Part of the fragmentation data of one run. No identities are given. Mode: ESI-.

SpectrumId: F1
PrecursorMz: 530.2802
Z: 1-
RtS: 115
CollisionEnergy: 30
mz: [68.069,102.007,122.975,226.919,226.931,392.698,413.825,479.442,512.785,530.280]
i: [13,11,105,20,25,14,16,14,14,999]

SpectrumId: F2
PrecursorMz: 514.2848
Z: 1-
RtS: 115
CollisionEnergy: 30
mz: [514.285]
i: [999]

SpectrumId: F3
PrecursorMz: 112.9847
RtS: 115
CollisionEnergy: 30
mz: [68.995,112.985]
i: [999,88]

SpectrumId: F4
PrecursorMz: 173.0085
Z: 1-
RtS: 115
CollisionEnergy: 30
mz: [154.947]
i: [999]

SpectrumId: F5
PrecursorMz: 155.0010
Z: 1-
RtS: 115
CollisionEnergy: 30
mz: [59.013,136.936]
i: [999,41]

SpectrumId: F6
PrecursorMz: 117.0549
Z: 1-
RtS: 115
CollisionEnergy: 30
mz: [71.049,99.925,117.055]
i: [852,209,999]

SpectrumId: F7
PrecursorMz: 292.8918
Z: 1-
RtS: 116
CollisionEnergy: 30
mz: [232.925,274.881,292.892]
i: [141,999,236]

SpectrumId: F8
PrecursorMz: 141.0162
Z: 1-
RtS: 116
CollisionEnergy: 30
mz: [59.013,141.020]
i: [999,179]

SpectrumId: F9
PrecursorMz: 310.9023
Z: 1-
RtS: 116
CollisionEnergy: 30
mz: [274.881,292.892]
i: [999,547]

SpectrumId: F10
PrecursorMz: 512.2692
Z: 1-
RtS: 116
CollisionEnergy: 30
mz: [434.808,512.269]
i: [8,999]

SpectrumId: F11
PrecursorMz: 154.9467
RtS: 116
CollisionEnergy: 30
mz: [59.013,136.936,154.947]
i: [999,31,415]

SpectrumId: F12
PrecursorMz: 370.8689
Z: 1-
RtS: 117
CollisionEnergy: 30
mz: [274.881,292.892,352.858,370.869]
i: [14,17,238,999]

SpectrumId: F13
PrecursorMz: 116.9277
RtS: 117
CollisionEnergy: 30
mz: [71.049,99.925,116.928]
i: [364,92,999]

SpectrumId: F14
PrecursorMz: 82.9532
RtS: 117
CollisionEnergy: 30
mz: [66.958,82.953]
i: [39,999]

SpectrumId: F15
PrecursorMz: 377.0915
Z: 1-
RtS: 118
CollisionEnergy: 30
mz: [61.987,96.959,111.019,124.007,172.097,194.940,232.925,233.924,236.106,243.018,244.021,249.118,274.881,276.879,277.877,281.248,282.252,292.891,293.179,293.769,294.889,295.887,314.874,316.872,317.870,335.881,360.150,372.867]
i: [673,455,92,241,94,119,138,219,65,241,96,90,999,111,806,75,290,737,87,69,80,556,708,149,912,154,86,192]

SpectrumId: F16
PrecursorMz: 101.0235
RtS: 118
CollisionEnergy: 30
mz: [57.034,67.995,73.029,85.865,85.883,101.024]
i: [65,44,105,44,48,999]

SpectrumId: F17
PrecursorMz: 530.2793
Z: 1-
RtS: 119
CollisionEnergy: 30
mz: [61.987,122.975,130.152,223.771,226.921,300.036,385.797,413.824,442.020,512.783,530.280]
i: [11,92,8,9,25,20,11,21,8,14,999]

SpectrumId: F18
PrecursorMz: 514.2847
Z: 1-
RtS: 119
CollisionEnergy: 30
mz: [227.023,514.285]
i: [6,999]

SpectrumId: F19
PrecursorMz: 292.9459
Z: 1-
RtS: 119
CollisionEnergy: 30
mz: [232.925,274.881]
i: [145,999]

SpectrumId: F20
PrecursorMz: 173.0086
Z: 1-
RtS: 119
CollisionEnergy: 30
mz: [154.947]
i: [999]

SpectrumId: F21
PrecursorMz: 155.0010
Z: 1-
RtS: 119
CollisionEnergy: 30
mz: [59.013,136.936]
i: [999,41]

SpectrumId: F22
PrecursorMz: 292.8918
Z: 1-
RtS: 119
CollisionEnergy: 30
mz: [232.925,274.881,292.892]
i: [137,999,234]

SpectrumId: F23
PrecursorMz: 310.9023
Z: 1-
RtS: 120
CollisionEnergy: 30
mz: [274.881,292.892]
i: [999,565]

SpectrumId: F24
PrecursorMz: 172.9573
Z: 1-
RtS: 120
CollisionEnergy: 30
mz: [154.947,172.957]
i: [999,143]

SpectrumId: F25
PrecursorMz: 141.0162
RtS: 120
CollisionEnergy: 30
mz: [59.013]
i: [999]

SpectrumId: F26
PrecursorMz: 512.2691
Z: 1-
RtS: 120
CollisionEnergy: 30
mz: [227.027,434.808,512.269]
i: [5,8,999]

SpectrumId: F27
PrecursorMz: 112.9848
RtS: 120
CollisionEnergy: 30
mz: [68.995,112.985]
i: [999,77]

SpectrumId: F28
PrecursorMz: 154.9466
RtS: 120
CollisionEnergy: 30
mz: [59.013,136.936,154.947]
i: [999,37,455]

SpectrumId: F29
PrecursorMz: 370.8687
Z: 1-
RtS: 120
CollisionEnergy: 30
mz: [274.881,292.892,334.846,352.858,370.869]
i: [14,20,5,241,999]

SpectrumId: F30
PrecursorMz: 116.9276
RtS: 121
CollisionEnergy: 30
mz: [71.049,99.925,115.039,116.928]
i: [536,96,12,999]

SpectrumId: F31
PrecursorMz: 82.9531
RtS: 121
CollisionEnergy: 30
mz: [66.958,82.953]
i: [35,999]

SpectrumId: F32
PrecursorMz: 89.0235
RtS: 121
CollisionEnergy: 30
mz: [62.003,71.013,77.991,87.008,89.023]
i: [7,22,7,12,999]

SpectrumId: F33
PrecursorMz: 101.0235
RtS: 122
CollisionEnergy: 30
mz: [57.033,73.028,84.954,101.023]
i: [122,140,71,999]

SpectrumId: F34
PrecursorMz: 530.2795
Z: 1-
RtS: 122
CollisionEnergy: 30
mz: [77.106,90.941,92.967,122.975,150.824,191.040,226.920,226.931,246.876,302.221,316.048,338.218,413.823,414.823,466.497,530.280]
i: [9,7,8,70,7,8,9,15,8,16,8,9,19,10,8,999]

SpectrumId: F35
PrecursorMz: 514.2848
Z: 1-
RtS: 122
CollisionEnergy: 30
mz: [514.285]
i: [999]

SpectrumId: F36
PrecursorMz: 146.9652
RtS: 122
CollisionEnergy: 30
mz: [57.975,61.987,146.965]
i: [31,999,22]

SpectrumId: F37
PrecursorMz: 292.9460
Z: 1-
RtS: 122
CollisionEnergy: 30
mz: [232.925,274.881]
i: [134,999]

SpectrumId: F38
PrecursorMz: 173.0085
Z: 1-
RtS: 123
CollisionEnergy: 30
mz: [154.947]
i: [999]

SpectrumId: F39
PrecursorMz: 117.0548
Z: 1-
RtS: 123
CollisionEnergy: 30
mz: [71.049,99.925,117.055]
i: [848,125,999]

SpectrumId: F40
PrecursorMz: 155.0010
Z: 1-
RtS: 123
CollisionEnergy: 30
mz: [58.983,59.013,136.936]
i: [20,999,34]

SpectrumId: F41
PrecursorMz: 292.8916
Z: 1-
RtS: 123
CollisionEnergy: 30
mz: [232.925,274.881,292.892]
i: [145,999,244]

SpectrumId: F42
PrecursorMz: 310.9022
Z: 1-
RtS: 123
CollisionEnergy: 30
mz: [274.881,292.892]
i: [999,558]

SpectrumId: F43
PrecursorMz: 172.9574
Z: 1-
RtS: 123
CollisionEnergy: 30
mz: [154.947,172.957]
i: [999,134]

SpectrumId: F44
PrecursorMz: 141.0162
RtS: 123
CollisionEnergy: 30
mz: [59.013,60.002,121.103,141.020]
i: [999,31,24,187]

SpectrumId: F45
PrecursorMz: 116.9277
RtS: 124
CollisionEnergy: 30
mz: [71.049,99.925,116.928]
i: [631,106,999]

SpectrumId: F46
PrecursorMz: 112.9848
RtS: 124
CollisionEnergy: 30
mz: [68.995,112.985]
i: [999,78]

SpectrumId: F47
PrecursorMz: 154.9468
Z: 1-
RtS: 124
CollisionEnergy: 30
mz: [59.013,136.936,154.947]
i: [999,33,428]

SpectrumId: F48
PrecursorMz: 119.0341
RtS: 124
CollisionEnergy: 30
mz: [59.013,61.946,71.049,73.054,73.056,79.956,101.923]
i: [80,36,150,65,42,999,161]

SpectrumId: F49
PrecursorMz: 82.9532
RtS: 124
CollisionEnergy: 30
mz: [66.958,82.953]
i: [40,999]

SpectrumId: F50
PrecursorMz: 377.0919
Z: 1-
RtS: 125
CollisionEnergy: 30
mz: [61.987,96.959,99.007,108.904,124.007,217.859,229.746,243.018,248.116,249.118,274.881,276.878,277.876,282.252,292.892,293.179,293.892,294.889,295.888,314.874,316.870,317.870,335.883,359.858,372.865]
i: [999,366,80,76,364,79,128,120,167,364,879,113,614,264,726,83,93,109,535,785,128,933,176,96,187]

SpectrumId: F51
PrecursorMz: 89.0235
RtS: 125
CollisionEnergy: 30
mz: [60.992,71.013,79.959,87.008,89.024]
i: [10,25,7,14,999]

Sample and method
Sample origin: Mus musculus
Instrument: Thermo Q Exactive HF-X Orbitrap
This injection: material: Liver; method: HILIC negative mode; genotype: hepatic Pptc7 knockout; treatment: fasting 18 h; extract: acetonitrile/methanol/water 4/4/2
Dataset: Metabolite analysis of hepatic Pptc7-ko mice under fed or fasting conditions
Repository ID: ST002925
